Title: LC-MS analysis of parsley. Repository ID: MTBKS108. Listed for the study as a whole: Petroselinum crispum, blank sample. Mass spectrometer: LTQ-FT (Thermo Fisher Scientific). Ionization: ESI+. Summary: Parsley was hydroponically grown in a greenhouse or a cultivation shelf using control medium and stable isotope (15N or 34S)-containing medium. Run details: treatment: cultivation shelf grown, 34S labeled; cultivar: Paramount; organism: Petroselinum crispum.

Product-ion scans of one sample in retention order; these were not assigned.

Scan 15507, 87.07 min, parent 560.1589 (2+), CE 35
# peak_mz abundance
526.0429 100
526.7141 91
425.0234 23
492.0558 22
492.8075 21
425.7715 18
391.0300 17
323.3558 11
356.9955 11
781.0984 9
203.0666 7
391.7173 7
782.0961 6
434.2711 5
357.7468 5
399.5120 5
366.3616 5
433.3677 4
271.0513 3
458.8080 3
332.0442 3
713.1418 3
458.0045 3
400.3821 2
365.6165 2

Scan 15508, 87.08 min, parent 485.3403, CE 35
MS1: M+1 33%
# peak_mz abundance
467.4383 100
457.4290 50
387.3245 41
343.2824 36
359.2834 35
357.2899 28
373.3775 28
369.3320 21
341.2760 20
386.2932 19
466.8218 19
401.4573 18
259.1847 18
233.1289 16
355.3221 15
439.3685 15
451.3222 15
429.4944 15
255.1551 14
271.1396 13
261.2464 13
229.1720 13
325.1824 13
339.2528 12
315.2330 12
345.3167 12
383.3838 12
243.1101 12
257.2399 12
219.1003 12
281.3443 11
330.6626 11
283.1112 10
273.2609 10
205.1203 10
245.0500 10

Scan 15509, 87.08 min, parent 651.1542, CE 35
# peak_mz abundance
271.0698 100
519.1606 57
565.1164 7
433.1630 5
475.0641 3
632.4619 2

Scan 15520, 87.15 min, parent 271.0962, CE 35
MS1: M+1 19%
# peak_mz abundance
202.9835 100
250.5226 2

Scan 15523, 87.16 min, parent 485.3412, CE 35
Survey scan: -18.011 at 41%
# peak_mz abundance
467.4565 100
457.4701 44
343.3093 41
359.3926 35
387.3307 28
401.4156 23
369.3686 19
373.2976 19
386.3119 18
357.3940 17
341.2764 15
257.1777 14
345.3375 14
271.1627 14
259.0912 14
450.8230 13
255.1280 12
245.1327 12
439.4230 11
317.3711 11
219.1349 11
466.4883 11
243.1082 11
261.1883 10
383.4253 10
281.2707 10
329.2522 10
331.3577 9
229.1265 9
285.2047 9
333.3244 9
233.1090 9
339.3865 9
269.2297 9
231.2759 9
247.1704 9

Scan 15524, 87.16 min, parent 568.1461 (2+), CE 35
# peak_mz abundance
432.9185 100
398.8455 68
533.8907 46
797.0916 44
331.0074 43
365.0002 34
203.0482 23
796.0448 20
271.0400 15
364.3838 11
729.1285 9
549.4027 8
499.3978 7
500.0986 6
453.2213 5
431.8345 4
728.1574 4
550.4004 4
526.6840 3
271.9194 3
661.0652 3
419.3578 3
534.7855 2
532.9942 2

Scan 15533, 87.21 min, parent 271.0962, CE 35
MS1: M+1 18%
# peak_mz abundance
202.9680 100

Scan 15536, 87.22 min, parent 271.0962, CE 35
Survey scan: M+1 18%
# peak_mz abundance
203.9787 100
203.0267 50

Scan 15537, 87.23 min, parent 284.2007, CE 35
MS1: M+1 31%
# peak_mz abundance
157.0124 100
256.2237 34
155.9882 29
130.0586 24
200.1589 10
266.2591 8
158.1167 8
186.1095 7
185.1546 6
199.0742 5
242.1933 5
168.1250 4
170.0863 3
172.0796 3
160.1152 3
184.1135 3
161.0949 2
267.2634 2
228.2143 2

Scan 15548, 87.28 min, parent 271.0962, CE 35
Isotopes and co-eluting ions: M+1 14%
# peak_mz abundance
202.9991 100

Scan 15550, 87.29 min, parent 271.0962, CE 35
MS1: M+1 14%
# peak_mz abundance
204.0004 100
203.0268 51

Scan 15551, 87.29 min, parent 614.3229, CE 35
# peak_mz abundance
595.4761 100
478.6591 73
596.5116 45
586.0253 24
554.9625 20
401.2277 18
552.4901 17
445.2313 16
572.7772 14
556.6644 14
525.5656 14
432.2904 14
567.3279 14
261.2747 13
453.1765 13
569.4628 13
581.3264 12
337.2608 12
577.3265 12
425.1296 11
311.2280 11
521.2720 10
363.1389 10
503.7646 10
351.0627 10
345.2576 9
568.1053 9
349.1867 9
592.2018 9
459.1335 9
323.0069 8
353.0100 8
492.8533 8
355.1959 8
553.6138 7
409.2419 7
